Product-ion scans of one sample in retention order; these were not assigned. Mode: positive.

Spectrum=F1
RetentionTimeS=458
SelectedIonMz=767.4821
m/z,RelativeIntensity
176.997,8
198.973,71
199.985,7
216.995,7
310.277,5
310.288,7
359.196,7
402.214,5
423.190,6
437.190,7
451.227,4
483.355,6
495.357,8
497.225,6
511.341,3
525.267,3
526.262,8
593.537,4
595.557,3
596.566,6
613.473,7
618.966,4
694.446,5
733.566,5
765.289,5
765.355,5
765.440,7
767.473,100

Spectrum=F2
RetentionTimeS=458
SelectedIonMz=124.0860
m/z,RelativeIntensity
105.947,7
124.084,100

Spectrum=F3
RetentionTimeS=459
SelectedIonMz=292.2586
m/z,RelativeIntensity
167.093,10
273.216,5
292.256,100

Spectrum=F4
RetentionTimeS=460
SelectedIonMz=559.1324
m/z,RelativeIntensity
183.110,100
270.303,57
288.003,55
293.229,50
359.069,72
372.101,42
515.387,63
546.693,37
556.511,35

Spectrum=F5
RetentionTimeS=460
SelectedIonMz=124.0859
m/z,RelativeIntensity
123.093,19
124.034,7
124.059,2
124.086,100

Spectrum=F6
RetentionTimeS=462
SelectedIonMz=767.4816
m/z,RelativeIntensity
198.976,37
199.972,9
216.983,8
236.153,9
307.266,7
315.227,13
329.170,7
476.244,10
497.230,9
525.217,5
579.533,4
583.768,10
593.552,5
676.012,6
731.499,5
733.365,8
735.392,7
764.816,5
765.452,6
767.478,100

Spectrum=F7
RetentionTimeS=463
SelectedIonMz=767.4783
m/z,RelativeIntensity
176.990,5
188.025,14
198.974,100
216.985,17
239.005,11
273.057,7
287.194,6
289.205,9
300.260,9
307.185,8
315.233,9
316.201,8
316.218,11
435.267,8
437.172,6
475.270,7
499.323,9
579.531,12
579.705,5
692.914,11
765.419,7
767.488,89

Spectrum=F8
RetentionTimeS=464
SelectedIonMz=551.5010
m/z,RelativeIntensity
89.055,5
96.091,10
109.076,6
109.097,9
111.114,4
123.116,8
151.146,4
183.169,3
196.066,4
234.884,1
260.965,2
285.263,5
298.352,4
350.952,1
353.260,2
371.263,4
551.502,100

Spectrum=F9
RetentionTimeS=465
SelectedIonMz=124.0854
m/z,RelativeIntensity
123.078,4
123.961,10
124.036,14
124.085,100

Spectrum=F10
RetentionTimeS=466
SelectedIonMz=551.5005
m/z,RelativeIntensity
95.084,13
125.128,7
207.215,7
217.060,3
235.245,4
253.245,5
273.176,5
284.290,5
293.143,5
300.265,4
323.146,4
356.443,5
427.846,7
551.496,100

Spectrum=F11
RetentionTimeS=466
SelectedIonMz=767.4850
m/z,RelativeIntensity
176.977,6
180.957,3
198.972,56
199.968,15
200.986,10
223.124,4
228.067,3
363.846,6
401.208,6
402.205,5
407.361,12
408.328,10
429.244,6
452.267,7
475.244,8
497.216,12
569.376,6
593.558,5
759.799,5
767.480,100

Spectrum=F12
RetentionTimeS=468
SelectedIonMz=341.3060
m/z,RelativeIntensity
181.067,10
223.241,16
277.179,10
285.278,6
305.301,8
341.305,100

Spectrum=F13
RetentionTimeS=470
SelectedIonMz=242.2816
m/z,RelativeIntensity
241.101,17
242.128,10
242.280,100

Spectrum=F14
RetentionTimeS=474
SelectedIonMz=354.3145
m/z,RelativeIntensity
147.062,17
189.114,5
199.188,29
264.837,26
289.246,22
313.299,10
324.151,29
331.271,20
331.303,65
332.302,28
333.308,20
335.188,23
350.284,17
350.781,12
354.318,100

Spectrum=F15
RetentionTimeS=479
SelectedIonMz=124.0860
m/z,RelativeIntensity
108.053,10
124.083,100

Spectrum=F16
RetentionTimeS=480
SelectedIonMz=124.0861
m/z,RelativeIntensity
124.085,100

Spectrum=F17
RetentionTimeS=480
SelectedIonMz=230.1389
m/z,RelativeIntensity
161.034,19
230.141,100

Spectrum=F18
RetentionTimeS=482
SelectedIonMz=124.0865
m/z,RelativeIntensity
123.090,13
123.965,7
124.086,100
124.304,2

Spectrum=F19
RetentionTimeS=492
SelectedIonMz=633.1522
m/z,RelativeIntensity
223.060,32
299.088,18
357.068,16
372.090,12
373.113,16
374.054,17
479.372,12
537.478,11
574.443,16
597.065,5
631.364,11
633.151,100

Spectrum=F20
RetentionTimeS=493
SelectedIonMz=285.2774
m/z,RelativeIntensity
215.182,16
285.280,100

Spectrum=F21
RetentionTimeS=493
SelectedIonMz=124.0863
m/z,RelativeIntensity
124.034,2
124.086,100

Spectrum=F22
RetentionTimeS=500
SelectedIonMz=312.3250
m/z,RelativeIntensity
102.054,14
102.093,100
137.056,71
237.125,42
245.080,65
270.213,78
270.268,58
272.243,26

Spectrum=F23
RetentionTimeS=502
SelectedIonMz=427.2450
m/z,RelativeIntensity
166.994,20
178.995,53
179.996,85
194.966,16
194.999,41
197.007,100
198.006,50
198.991,33
210.991,43
213.009,83
214.983,32
214.993,43
228.997,74
229.794,10
229.955,13
230.981,39
234.012,40
247.016,27
247.062,45
265.077,57
266.062,44
266.189,29
267.080,41
272.137,26
279.069,36
281.075,70
282.075,39
299.075,32
348.153,33
368.138,43
425.209,22

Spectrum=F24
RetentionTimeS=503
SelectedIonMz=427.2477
m/z,RelativeIntensity
121.062,5
165.984,12
178.980,12
179.007,14
179.075,6
179.999,30
180.977,10
194.992,16
197.016,24
198.985,14
212.999,19
214.993,18
215.978,10
216.997,16
228.988,15
245.046,13
247.009,18
265.077,21
279.090,14
281.046,8
285.217,13
297.058,5
307.293,8
363.148,21
367.130,5
425.236,8
427.252,100

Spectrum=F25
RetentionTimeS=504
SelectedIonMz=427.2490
m/z,RelativeIntensity
109.103,21
127.113,18
151.061,20
164.990,24
165.991,22
170.115,9
194.997,11
197.976,17
213.005,20
216.945,7
217.001,8
228.998,12
230.003,10
248.988,15
255.157,12
258.874,10
265.072,11
269.080,9
271.048,13
279.083,8
281.072,12
295.056,17
306.086,12
347.147,8
366.016,19
370.433,6
393.402,20
425.209,12
427.250,100

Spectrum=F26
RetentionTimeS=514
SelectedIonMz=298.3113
m/z,RelativeIntensity
133.974,75
184.887,40
257.246,100

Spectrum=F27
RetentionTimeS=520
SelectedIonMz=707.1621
m/z,RelativeIntensity
87.047,61
175.130,37
179.040,22
203.127,100
281.053,34
285.008,27
295.106,32
297.083,28
303.039,32
315.093,46
355.069,29
368.155,58
371.110,31
373.116,40
374.093,45
375.095,50
431.086,35
449.105,30
537.178,33
537.486,21
538.463,36
551.521,24
552.495,18
591.475,28
602.540,41
672.518,13
691.650,18
704.956,46
705.432,27

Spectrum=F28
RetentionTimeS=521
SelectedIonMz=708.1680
m/z,RelativeIntensity
86.089,21
131.029,23
175.130,16
185.885,7
242.091,14
253.103,19
298.112,5
314.894,14
387.227,14
425.254,13
429.084,9
523.484,12
625.316,19
705.409,13
708.160,100

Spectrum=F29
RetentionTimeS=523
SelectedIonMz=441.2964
m/z,RelativeIntensity
185.883,12
255.059,14
275.173,13
315.154,16
340.082,4
384.210,8
411.228,12
416.246,16
424.262,6
439.308,6
441.298,100

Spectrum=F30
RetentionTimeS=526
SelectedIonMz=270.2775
m/z,RelativeIntensity
270.283,100
270.319,8

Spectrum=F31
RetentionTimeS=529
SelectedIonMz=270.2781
m/z,RelativeIntensity
269.132,7
269.207,7
269.929,7
270.278,100

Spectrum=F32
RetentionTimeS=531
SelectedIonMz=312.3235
m/z,RelativeIntensity
185.879,17
239.236,11
270.277,24
271.249,11
271.272,8
294.316,11
295.151,13
312.321,100

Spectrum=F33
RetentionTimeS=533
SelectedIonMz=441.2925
m/z,RelativeIntensity
87.044,10
125.083,19
237.108,20
272.981,25
309.275,10
310.158,8
383.195,9
402.067,7
438.512,13
441.289,100

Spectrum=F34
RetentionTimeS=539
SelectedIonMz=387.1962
m/z,RelativeIntensity
209.183,55
219.208,74
330.155,96
331.162,100
339.332,55
341.170,100
342.200,68
342.760,78
385.252,36

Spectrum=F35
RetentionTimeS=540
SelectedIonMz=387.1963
m/z,RelativeIntensity
109.097,19
263.945,17
283.153,15
328.272,16
339.340,6
385.257,39
385.292,30
387.199,100

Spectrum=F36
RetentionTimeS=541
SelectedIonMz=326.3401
m/z,RelativeIntensity
219.117,10
244.865,11
252.910,9
285.294,16
326.343,100

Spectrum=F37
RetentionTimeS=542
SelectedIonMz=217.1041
m/z,RelativeIntensity
134.933,8
176.053,12
176.917,8
217.104,100

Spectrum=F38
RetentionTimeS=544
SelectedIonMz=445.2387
m/z,RelativeIntensity
85.103,70
109.064,13
241.100,29
289.177,63
307.202,44
353.240,37
385.348,51
443.323,100

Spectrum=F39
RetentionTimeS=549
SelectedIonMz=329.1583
m/z,RelativeIntensity
162.904,50
208.056,26
209.785,21
209.977,15
253.265,38
270.270,100
271.282,41
272.051,58
310.290,9
327.134,37
327.240,38
327.298,21

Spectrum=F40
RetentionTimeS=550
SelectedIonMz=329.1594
m/z,RelativeIntensity
123.033,14
245.876,10
253.123,4
264.899,8
266.270,12
283.137,16
310.313,8
311.079,13
329.158,100

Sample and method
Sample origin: Staphylococcus aureus
Instrument: maXis
Sample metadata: clinical group: atopic dermatitis; material: bacterial isolate extract; extract: ethyl acetate/methanol 50/50, SPE Oasis HLB
Data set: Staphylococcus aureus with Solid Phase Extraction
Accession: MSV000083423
